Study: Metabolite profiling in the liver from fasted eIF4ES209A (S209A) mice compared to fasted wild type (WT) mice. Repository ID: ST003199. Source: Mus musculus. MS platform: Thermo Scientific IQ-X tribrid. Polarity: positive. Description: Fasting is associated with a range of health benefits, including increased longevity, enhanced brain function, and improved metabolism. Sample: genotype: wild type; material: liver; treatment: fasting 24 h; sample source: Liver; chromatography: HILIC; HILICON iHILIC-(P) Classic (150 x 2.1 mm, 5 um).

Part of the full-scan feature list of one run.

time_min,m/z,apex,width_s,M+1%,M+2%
4.15,126.066,2.5e5,11,-,-
4.15,269.125,1.0e5,11,-,-
4.18,169.097,4.1e5,14,8,-
4.18,350.122,1.1e5,8,-,-
4.18,87.055,8.8e4,12,-,-
4.18,212.086,8.7e4,17,-,-
4.18,305.171,7.0e4,9,-,-
4.18,242.114,6.7e4,11,-,-
4.18,232.064,5.9e4,9,-,-
4.18,229.118,4.3e4,14,-,-
4.18,482.181,4.2e4,8,-,-
4.18,366.096,4.1e4,8,-,-
4.18,192.069,4.0e4,8,-,-
4.20,232.129,4.9e5,11,9,6
4.20,146.118,4.5e5,11,7,-
4.20,381.188,4.3e5,9,15,-
4.20,250.129,4.1e5,8,8,-
4.20,130.061,4.0e5,8,-,-
4.20,139.098,3.7e5,9,-,-
4.20,415.172,2.1e5,8,19,-
4.20,232.118,2.0e5,9,-,-
4.20,257.150,1.2e5,14,-,-
4.20,139.050,1.1e5,11,-,-
4.20,352.125,1.0e5,9,-,-
4.20,258.145,1.0e5,9,-,-
4.20,334.114,9.9e4,11,-,-
4.20,212.107,9.9e4,15,-,-
4.20,174.112,9.1e4,9,-,-
4.20,227.184,8.4e4,14,-,-
4.20,219.134,7.1e4,9,-,-
4.20,193.002,7.1e4,27,-,-
4.20,374.107,7.0e4,8,-,-
4.20,195.088,6.7e4,54,-,-
4.20,211.023,6.7e4,9,-,-
4.20,293.075,6.0e4,9,-,-
4.20,330.174,5.1e4,8,-,-
4.20,316.103,4.9e4,11,-,-
4.20,193.134,4.6e4,18,-,-
4.20,215.103,4.6e4,12,-,-
4.20,204.123,4.6e4,9,-,-
4.20,486.234,4.5e4,9,-,-
4.20,403.170,3.9e4,9,-,-
4.20,834.599,3.9e4,14,-,-
4.23,576.295,2.9e5,17,29,-
4.23,138.055,1.8e5,8,-,-
4.23,157.061,1.7e5,8,-,-
4.23,195.049,1.2e5,9,-,-
4.23,308.091,9.6e4,15,-,-
4.23,186.076,8.2e4,9,-,-
4.23,348.071,6.2e4,15,-,-
4.23,248.150,4.4e4,14,-,-
4.23,192.102,4.3e4,11,-,-
4.25,113.035,2.3e5,9,-,-
4.25,267.059,1.8e5,7,-,-
4.25,275.075,1.1e5,9,-,-
4.25,348.239,7.8e4,9,-,-
4.25,478.147,5.9e4,9,-,-
4.25,620.321,5.1e4,27,38,-
4.28,346.223,1.6e5,11,19,-
4.28,239.103,1.3e5,11,-,-
4.28,274.165,1.2e5,11,-,-
4.28,316.137,9.4e4,11,-,-
4.28,291.049,8.0e4,9,-,-
4.28,203.103,5.4e4,11,-,-
4.30,638.228,3.1e5,9,28,11
4.30,152.057,9.8e4,11,-,-
4.30,158.111,9.8e4,9,-,-
4.33,129.102,2.4e5,14,-,-
4.33,315.228,1.2e5,6,-,-
4.33,283.129,1.1e5,15,-,-
4.33,216.171,1.1e5,6,-,-
4.33,505.243,8.9e4,12,21,-
4.33,328.223,6.2e4,6,-,-
4.33,159.115,4.4e4,9,-,-
4.33,256.097,4.0e4,11,-,-
4.35,158.125,1.3e5,9,-,-
4.35,116.107,1.2e5,11,-,-
4.35,158.123,1.1e5,11,-,-
4.35,422.214,6.7e4,20,24,-
4.38,98.071,2.2e5,6,-,-
4.40,226.082,2.9e5,11,15,-
4.40,239.994,4.2e4,12,-,-
4.43,161.092,5.2e5,12,7,-
4.43,159.065,1.5e5,11,-,-
4.43,85.028,1.4e5,11,-,-
4.43,120.102,1.1e5,8,-,-
4.43,624.212,9.2e4,12,30,-
4.43,730.167,8.4e4,14,33,-
4.43,335.006,7.2e4,9,-,-
4.43,297.131,6.4e4,9,-,-
4.43,188.068,4.9e4,6,-,-
4.43,578.310,3.9e4,17,-,-
4.43,258.127,3.9e4,8,-,-
4.45,413.124,5.5e5,9,14,-
4.45,344.207,3.5e5,11,22,-
4.45,120.085,2.5e5,11,-,-
4.45,166.097,2.3e5,31,16,80
4.45,166.076,2.2e5,9,-,-
4.45,219.137,2.0e5,11,-,-
4.45,197.059,1.9e5,12,-,-
4.45,240.109,1.5e5,14,-,-
4.45,423.184,1.4e5,58,-,-
4.45,166.099,1.2e5,9,-,-
4.45,362.233,1.1e5,12,21,-
4.45,432.384,6.0e4,20,39,-
4.45,221.092,4.7e4,9,-,-
4.45,120.089,4.4e4,8,-,-
4.45,217.294,4.0e4,8,-,-
4.48,175.079,3.6e5,9,-,-
4.48,218.129,2.6e5,12,-,-
4.48,107.049,2.0e5,11,-,-
4.48,206.102,9.2e4,9,-,-
4.48,236.113,8.2e4,9,-,-
4.48,548.297,8.0e4,11,45,-
4.48,188.092,7.4e4,21,-,-
4.48,118.065,6.3e4,8,-,-
4.48,166.650,5.8e4,8,-,-
4.48,165.525,5.8e4,9,-,-
4.48,190.086,5.4e4,11,-,-
4.48,137.035,4.9e4,9,-,-
4.48,137.469,4.1e4,8,-,-
4.48,136.625,4.1e4,9,-,-
4.48,404.218,3.9e4,8,-,-
4.50,192.105,5.5e5,9,8,12
4.50,166.080,4.2e5,11,-,-
4.50,237.087,3.5e5,11,14,-
4.50,167.083,2.3e5,9,-,-
4.50,461.255,1.2e5,11,-,-
4.50,295.067,1.1e5,8,-,-
4.50,166.073,1.1e5,15,-,-
4.50,121.078,7.3e4,11,-,-
4.50,307.152,6.9e4,12,-,-
4.50,270.112,5.9e4,9,-,-
4.50,200.237,5.7e4,15,-,-
4.50,234.091,5.5e4,6,-,-
4.50,392.149,4.5e4,11,-,-
4.50,91.054,4.5e4,9,-,-
4.53,282.119,3.9e5,9,11,-
4.53,330.060,2.5e5,9,-,-
4.53,241.155,2.3e5,32,14,-
4.53,332.145,1.5e5,12,-,-
4.53,168.077,1.5e5,11,-,-
4.53,242.114,1.5e5,9,-,-
4.53,194.118,1.4e5,35,-,-
4.53,246.170,6.3e4,15,-,-
4.53,360.202,4.4e4,8,-,-
4.55,304.101,7.0e4,9,-,-
4.55,133.105,5.1e4,11,-,-
4.55,431.215,4.4e4,9,-,-
4.55,204.087,4.1e4,9,-,-
4.55,288.254,4.1e4,35,-,-
4.55,186.087,3.9e4,6,-,-
4.58,319.141,2.0e5,11,12,-
4.58,98.071,1.9e5,6,-,-
4.58,298.115,1.5e5,9,-,-
4.58,304.151,1.2e5,9,-,-
4.58,222.043,9.9e4,9,-,-
4.58,265.085,9.8e4,9,-,-
4.58,400.245,9.8e4,29,-,-
4.58,142.086,5.3e4,18,-,-
4.58,126.077,5.2e4,9,-,-
4.58,301.140,4.7e4,9,-,-
4.60,806.569,5.5e5,37,58,21
4.60,520.340,4.3e5,22,31,-
4.60,190.107,4.1e5,35,-,-
4.60,782.569,3.9e5,37,47,28
4.60,759.573,3.4e5,35,35,10
4.60,232.129,3.0e5,9,-,-
4.60,173.092,3.0e5,9,-,-
4.60,524.371,2.8e5,26,32,-
4.60,250.094,2.6e5,22,-,-
4.60,120.066,2.2e5,17,-,-
4.60,522.356,1.7e5,20,28,-
4.60,544.340,1.7e5,22,30,-
4.60,160.097,1.6e5,31,-,-
4.60,568.340,1.5e5,22,31,-
4.60,479.192,1.5e5,12,41,-
4.60,231.134,1.4e5,11,-,-
4.60,189.123,1.4e5,14,-,-
4.60,239.139,1.2e5,26,-,-
4.60,212.083,9.5e4,31,-,-
4.60,365.208,9.5e4,29,27,-
4.60,224.151,9.5e4,31,-,-
4.60,756.554,9.3e4,35,46,-
4.60,108.048,9.0e4,9,-,-
4.60,220.118,8.9e4,22,-,-
4.60,780.554,8.3e4,31,45,-
4.60,215.103,8.1e4,14,-,-
4.60,155.045,8.0e4,17,-,-
4.60,373.159,8.0e4,9,-,-
4.60,264.108,7.0e4,9,-,-
4.60,832.585,6.9e4,35,-,-
4.60,310.202,6.2e4,34,-,-
4.60,227.139,6.2e4,23,-,-
4.60,533.326,5.4e4,20,-,-
4.60,153.066,5.4e4,23,-,-
4.60,480.278,4.9e4,14,-,-
4.60,635.793,4.8e4,8,59,-
4.60,260.186,4.4e4,26,-,-
4.60,333.169,4.4e4,17,-,-
4.60,494.325,4.3e4,26,-,-
4.60,495.239,4.1e4,11,-,-
4.63,114.055,2.7e5,15,-,-
4.63,212.086,1.4e5,19,-,-
4.63,269.125,1.3e5,9,-,-
4.63,159.113,8.2e4,9,-,-
4.63,383.219,5.1e4,31,-,-
4.63,212.111,4.2e4,23,-,-
4.63,104.072,3.9e4,23,-,-
4.66,146.980,3.5e5,31,6,-
4.66,250.051,2.8e5,22,9,-
4.66,254.125,2.4e5,11,-,-
4.66,110.071,2.2e5,12,-,-
4.66,180.077,2.0e5,8,-,-
4.66,199.085,1.6e5,9,-,-
4.66,156.077,1.3e5,12,-,-
4.66,152.082,1.3e5,9,-,-
4.66,233.915,1.2e5,23,-,-
4.66,250.119,1.1e5,32,-,-
4.66,121.966,1.1e5,29,-,-
4.66,573.174,8.9e4,12,-,-
4.66,212.105,7.7e4,28,-,-
4.66,274.140,5.0e4,15,-,-
4.66,451.179,4.9e4,14,-,-
4.68,253.117,3.7e5,11,-,-
4.68,241.080,3.2e5,9,-,-
4.68,323.145,2.1e5,9,-,-
4.68,86.060,2.0e5,32,-,-
4.68,198.077,1.4e5,11,-,-
4.68,270.120,1.3e5,9,-,-
4.68,198.098,1.3e5,9,-,-
4.68,235.913,1.1e5,23,-,-
4.68,257.054,1.1e5,9,-,-
4.68,198.096,1.1e5,11,-,-
4.68,202.071,1.0e5,9,-,-
4.68,168.066,9.4e4,20,-,-
4.68,201.087,8.8e4,9,-,-
4.68,212.165,8.1e4,35,-,-
4.68,253.130,7.8e4,17,-,-
4.68,184.061,7.4e4,9,-,-
4.68,409.176,5.9e4,8,-,-
4.71,186.113,2.4e5,11,10,-
4.71,144.106,2.2e5,9,-,-
4.71,178.086,2.0e5,9,-,-
4.71,318.192,8.9e4,14,-,-
4.71,193.101,7.7e4,9,-,-
4.71,208.128,4.8e4,26,-,-
4.71,400.131,4.3e4,12,-,-
4.71,804.553,4.2e4,23,59,-
4.71,834.599,4.1e4,28,-,-
4.71,245.150,4.0e4,29,-,-
4.71,381.188,4.0e4,8,-,-
4.73,162.076,2.5e5,9,-,-
4.73,310.140,2.0e5,12,15,-
4.73,99.055,1.2e5,31,-,-
4.73,285.218,9.6e4,16,-,-
4.73,518.323,6.4e4,19,-,-
4.73,145.099,6.1e4,8,-,-
4.73,123.964,5.5e4,26,-,-
4.73,786.435,4.7e4,14,77,-
4.73,287.197,4.7e4,6,-,-
4.73,830.569,4.0e4,32,-,-
4.76,90.091,3.9e5,34,-,-
4.76,312.112,3.6e5,11,11,-
4.76,255.095,2.1e5,9,-,-
4.76,219.170,1.3e5,8,-,-
4.76,271.069,8.1e4,9,-,-
4.76,210.088,7.9e4,9,-,-
4.76,144.094,7.6e4,8,-,-
4.76,294.101,7.1e4,12,-,-
4.76,133.061,6.6e4,8,-,-
4.76,117.139,5.4e4,12,-,-
4.76,103.956,5.4e4,31,-,-
4.76,261.145,5.1e4,9,-,-
4.76,100.039,4.8e4,11,-,-
4.76,175.071,4.1e4,9,-,-
4.79,76.076,4.7e5,9,-,-
4.79,172.097,4.0e5,9,10,-
4.79,207.124,3.8e5,34,-,-
4.79,185.627,3.2e5,34,-,-
4.79,100.112,1.7e5,32,-,-
4.79,228.098,1.6e5,9,-,-
4.79,98.071,1.3e5,6,-,-
4.79,194.154,8.6e4,37,-,-
4.79,417.199,8.2e4,11,-,-
4.79,439.186,5.6e4,8,-,-
4.79,164.057,4.9e4,8,-,-
4.79,145.986,3.8e4,28,-,-
4.81,153.041,2.1e5,9,-,-
4.81,330.192,2.0e5,9,15,-
4.81,332.207,1.4e5,9,14,-
4.81,105.074,1.1e5,34,-,-
4.81,258.110,9.1e4,14,-,-
4.81,148.097,6.4e4,12,-,-
4.81,127.050,4.9e4,19,-,-
4.81,425.196,4.6e4,8,-,-
4.81,400.343,3.9e4,23,-,-
4.84,221.113,3.6e5,14,9,-
4.84,101.071,3.2e5,34,-,-
4.84,292.151,2.7e5,8,-,-
4.84,189.076,1.5e5,8,-,-
4.84,255.109,9.9e4,9,-,-
4.84,232.119,7.8e4,26,-,-
4.84,88.112,5.2e4,29,-,-
4.84,204.087,5.2e4,17,-,-
4.84,203.103,5.1e4,14,-,-
4.84,194.048,4.6e4,9,-,-
4.84,310.176,4.2e4,25,-,-
4.84,162.113,4.1e4,29,-,-
4.86,129.066,5.5e5,9,5,-
4.86,322.107,3.3e5,12,12,-
4.86,147.076,3.3e5,11,-,-
4.86,143.082,2.4e5,11,-,-
4.86,144.066,1.8e5,11,-,-
4.86,359.193,1.1e5,9,-,-
4.86,83.060,9.9e4,26,-,-
4.86,148.060,9.8e4,8,-,-
4.86,152.071,7.7e4,14,-,-
4.86,399.149,7.3e4,8,-,-
4.86,126.066,6.9e4,32,-,-
4.86,213.124,6.7e4,23,-,-
4.86,267.134,5.6e4,9,-,-
4.86,157.097,5.2e4,38,-,-
4.86,304.158,5.2e4,12,-,-
4.86,304.176,4.8e4,11,-,-
4.86,414.261,4.6e4,9,-,-
4.89,106.086,2.3e5,9,-,-
4.89,189.097,1.7e5,11,-,-
4.89,102.055,1.2e5,11,-,-
4.89,134.105,5.8e4,8,-,-
4.89,172.069,4.6e4,6,-,-
4.91,262.111,1.8e5,14,-,-
4.91,190.085,1.1e5,12,-,-
4.91,246.124,1.0e5,11,-,-
4.91,126.055,5.9e4,17,-,-
4.91,359.078,4.8e4,11,-,-
4.94,130.086,4.2e5,9,-,-
4.94,261.127,2.2e5,12,-,-
4.94,490.199,1.9e5,8,16,-
4.94,320.182,1.8e5,8,-,-
4.94,717.200,1.6e5,11,24,-
4.94,592.174,1.4e5,12,23,-
4.94,206.103,1.2e5,9,-,-
4.94,570.192,1.1e5,12,-,-
4.94,514.312,1.1e5,9,35,-
4.94,212.107,9.9e4,29,-,-
4.94,739.182,9.7e4,11,22,-
4.94,388.136,4.7e4,6,-,-
4.94,448.416,4.5e4,15,-,-
4.94,636.360,4.4e4,9,-,-
4.94,529.209,4.4e4,12,-,-
4.94,150.077,4.3e4,12,-,-
4.94,224.128,4.3e4,31,-,-
4.94,242.139,4.1e4,14,-,-
4.96,381.086,4.3e5,14,13,-
4.96,626.387,3.7e5,9,43,-
4.96,630.359,3.1e5,14,87,-
4.96,127.073,2.0e5,8,-,-
4.96,200.122,1.4e5,6,-,-
4.96,174.113,1.1e5,8,-,-
4.96,397.060,1.1e5,12,-,-
4.96,225.091,6.8e4,6,-,-
4.96,255.091,6.1e4,11,-,-
4.96,337.161,5.3e4,8,-,-
4.96,180.102,5.0e4,26,-,-
4.96,370.234,4.6e4,12,-,-
4.96,501.791,4.5e4,6,-,-
4.99,132.096,4.5e5,8,-,-
4.99,201.087,3.9e5,6,-,-
4.99,133.099,3.1e5,9,-,-
4.99,132.094,2.6e5,9,-,-
4.99,259.104,2.1e5,6,-,-
4.99,179.005,1.5e5,8,-,-
4.99,116.071,1.3e5,32,-,-
4.99,132.118,6.1e4,6,-,-
4.99,164.092,6.0e4,9,-,-
4.99,132.502,5.6e4,6,-,-
4.99,131.704,4.9e4,6,-,-
4.99,146.118,4.7e4,12,-,-
5.02,187.037,1.6e5,11,-,-
5.02,829.950,1.5e5,6,70,-
5.04,209.092,2.6e5,9,-,-
5.07,118.079,4.9e5,12,-,-
5.07,118.078,3.1e5,8,-,-
5.07,288.192,2.6e5,17,-,-
5.07,118.076,2.1e5,8,-,-
5.09,364.246,3.9e5,11,30,-
5.09,273.121,1.7e5,8,-,-
5.12,438.282,4.6e5,6,-,-
5.12,156.042,2.1e5,6,-,-
5.12,117.750,1.5e5,12,-,-
5.12,176.092,1.2e5,6,-,-
5.17,85.028,3.4e5,9,-,-
5.17,145.050,2.9e5,10,-,-
5.17,559.151,1.9e5,10,-,-
5.17,200.176,1.2e5,13,-,-
5.17,480.176,8.7e4,12,-,-
5.17,204.892,7.4e4,7,-,-
5.17,203.358,6.8e4,9,-,-
5.19,138.043,5.6e5,10,-,-
